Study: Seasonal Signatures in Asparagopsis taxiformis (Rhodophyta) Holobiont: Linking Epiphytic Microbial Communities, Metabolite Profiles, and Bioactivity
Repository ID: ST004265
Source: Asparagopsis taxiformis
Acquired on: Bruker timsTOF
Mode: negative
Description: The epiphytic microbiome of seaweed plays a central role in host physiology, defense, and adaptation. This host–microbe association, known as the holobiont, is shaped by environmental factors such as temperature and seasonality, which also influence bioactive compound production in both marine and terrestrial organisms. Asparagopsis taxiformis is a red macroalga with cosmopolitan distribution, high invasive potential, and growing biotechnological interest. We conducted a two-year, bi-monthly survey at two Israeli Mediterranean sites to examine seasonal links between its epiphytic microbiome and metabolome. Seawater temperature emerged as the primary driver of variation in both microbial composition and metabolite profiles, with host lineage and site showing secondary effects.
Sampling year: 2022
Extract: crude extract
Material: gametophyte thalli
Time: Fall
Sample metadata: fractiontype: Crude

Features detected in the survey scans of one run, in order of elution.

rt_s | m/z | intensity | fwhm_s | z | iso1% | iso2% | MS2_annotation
26 | 128.0353 | 2.8e4 | 5 | - | - | - |
26 | 219.0147 | 2.5e4 | 5 | - | - | - |
26 | 144.0303 | 2.1e4 | 5 | - | - | - |
26 | 201.0043 | 1.4e4 | 5 | - | - | - |
26 | 134.9863 | 3.1e3 | 14 | - | - | - |
28 | 253.0931 | 5.5e5 | 13 | 1 | 10 | 2 |
28 | 141.0169 | 2.2e5 | 9 | 1 | 5 | - |
28 | 240.7836 | 4.2e4 | 6 | - | - | - |
28 | 196.8338 | 3.8e4 | 6 | - | - | - |
28 | 313.1142 | 3.7e4 | 11 | 1 | 14 | - |
28 | 284.7330 | 3.0e4 | 6 | - | - | - |
28 | 242.7813 | 2.9e4 | 6 | - | - | - |
28 | 286.7314 | 2.7e4 | 6 | - | - | - |
28 | 194.8361 | 2.4e4 | 6 | - | - | - |
28 | 199.9927 | 2.0e4 | 6 | - | - | - |
28 | 228.8973 | 2.0e4 | 9 | - | - | - |
28 | 201.9909 | 2.0e4 | 6 | - | - | - |
28 | 226.8997 | 1.9e4 | 9 | - | - | - |
28 | 238.7858 | 1.8e4 | 6 | - | - | - |
28 | 198.8309 | 1.7e4 | 6 | - | - | - |
28 | 146.0459 | 1.7e4 | 9 | - | - | - |
28 | 150.8867 | 1.5e4 | 6 | - | - | - |
28 | 152.8837 | 1.5e4 | 6 | - | - | - |
28 | 160.8430 | 1.4e4 | 7 | - | - | - |
28 | 168.0332 | 1.1e4 | 12 | - | - | - |
28 | 127.0019 | 8.6e3 | 11 | - | - | - |
28 | 162.8405 | 7.4e3 | 9 | - | - | - |
28 | 179.0560 | 6.1e3 | 11 | - | - | - |
28 | 298.9426 | 5.6e3 | 9 | - | - | - |
28 | 161.0457 | 5.0e3 | 13 | - | - | - |
28 | 119.0349 | 4.1e3 | 13 | - | - | - |
28 | 102.0560 | 3.9e3 | 11 | - | - | - |
28 | 142.9172 | 3.7e3 | 20 | - | - | - |
28 | 113.0233 | 3.5e3 | 8 | - | - | - |
28 | 206.7893 | 3.5e3 | 15 | - | - | - |
28 | 250.7394 | 3.2e3 | 13 | - | - | - |
29 | 126.9050 | 1.5e6 | 8 | - | - | - |
29 | 182.8249 | 3.3e5 | 9 | - | - | - |
29 | 124.9914 | 3.0e5 | 11 | 1 | 3 | 5 | C2H5O4S-
29 | 138.8752 | 2.3e5 | 8 | - | - | - |
29 | 289.0698 | 2.3e5 | 8 | 1 | 10 | 35 |
29 | 333.0193 | 2.1e5 | 8 | 1 | 9 | 96 |
29 | 180.8270 | 1.8e5 | 9 | - | - | - |
29 | 184.8229 | 1.7e5 | 9 | - | - | - |
29 | 136.8775 | 1.7e5 | 8 | - | - | - |
29 | 116.9725 | 8.5e4 | 8 | - | - | - |
29 | 392.9753 | 8.2e4 | 8 | - | - | - |
29 | 390.9774 | 6.4e4 | 8 | - | - | - |
29 | 381.0053 | 5.7e4 | 8 | - | - | - |
29 | 140.8725 | 5.3e4 | 8 | - | - | - |
29 | 436.9252 | 5.1e4 | 8 | - | - | - |
29 | 347.0284 | 4.9e4 | 8 | - | - | - |
29 | 160.9220 | 4.5e4 | 8 | - | - | - |
29 | 162.9199 | 4.1e4 | 8 | - | - | - |
29 | 152.0387 | 3.7e4 | 8 | - | - | - |
29 | 152.9367 | 3.3e4 | 9 | 1 | 15 | 88 |
29 | 223.0201 | 3.2e4 | 8 | - | - | - |
29 | 349.0256 | 3.1e4 | 8 | - | - | - |
29 | 128.8928 | 3.0e4 | 8 | - | - | - |
29 | 118.9695 | 2.8e4 | 8 | - | - | - |
29 | 438.9232 | 2.6e4 | 8 | - | - | - |
29 | 130.8895 | 2.4e4 | 8 | - | - | - |
29 | 434.9271 | 2.4e4 | 8 | - | - | - |
29 | 198.9756 | 2.2e4 | 8 | - | - | - |
29 | 163.8965 | 2.1e4 | 8 | - | - | - |
29 | 165.8946 | 1.9e4 | 8 | - | - | - |
29 | 124.0074 | 1.8e4 | 9 | - | - | - |
29 | 110.9758 | 1.5e4 | 8 | - | - | - |
29 | 258.9839 | 1.5e4 | 9 | - | - | - |
29 | 247.9793 | 1.4e4 | 8 | - | - | - |
29 | 174.9312 | 1.2e4 | 8 | - | - | - |
29 | 106.9809 | 1.2e4 | 11 | - | - | - |
29 | 243.0991 | 1.1e4 | 9 | - | - | - |
29 | 154.8493 | 9.8e3 | 6 | - | - | - |
29 | 156.9303 | 9.4e3 | 8 | - | - | - |
29 | 198.7990 | 9.0e3 | 8 | - | - | - |
29 | 277.0062 | 8.9e3 | 11 | - | - | - |
29 | 103.0036 | 8.8e3 | 9 | - | - | - |
29 | 260.9810 | 8.7e3 | 9 | - | - | - |
29 | 494.8766 | 8.2e3 | 6 | - | - | - |
29 | 172.0616 | 7.4e3 | 8 | - | - | - |
29 | 132.0305 | 7.3e3 | 9 | - | - | - |
29 | 365.0316 | 6.8e3 | 8 | - | - | - |
29 | 119.9471 | 6.3e3 | 6 | - | - | - |
29 | 160.9630 | 6.0e3 | 6 | - | - | - |
29 | 186.8607 | 5.9e3 | 8 | - | - | - |
29 | 507.1932 | 5.8e3 | 8 | - | - | - |
29 | 351.0222 | 5.8e3 | 6 | - | - | - |
29 | 138.0230 | 5.2e3 | 9 | - | - | - |
29 | 484.9131 | 5.1e3 | 6 | - | - | - |
29 | 206.9941 | 4.8e3 | 8 | - | - | - |
29 | 256.8422 | 4.5e3 | 8 | - | - | - |
29 | 300.8835 | 4.4e3 | 8 | - | - | - |
29 | 447.0353 | 3.9e3 | 8 | - | - | - |
29 | 158.9492 | 3.6e3 | 8 | - | - | - |
31 | 172.8430 | 4.5e5 | 8 | - | - | - |
31 | 218.8312 | 3.0e5 | 8 | - | - | - |
31 | 220.8293 | 2.6e5 | 8 | - | - | - |
31 | 174.8408 | 2.3e5 | 8 | - | - | - |
31 | 170.8450 | 2.3e5 | 8 | - | - | - |
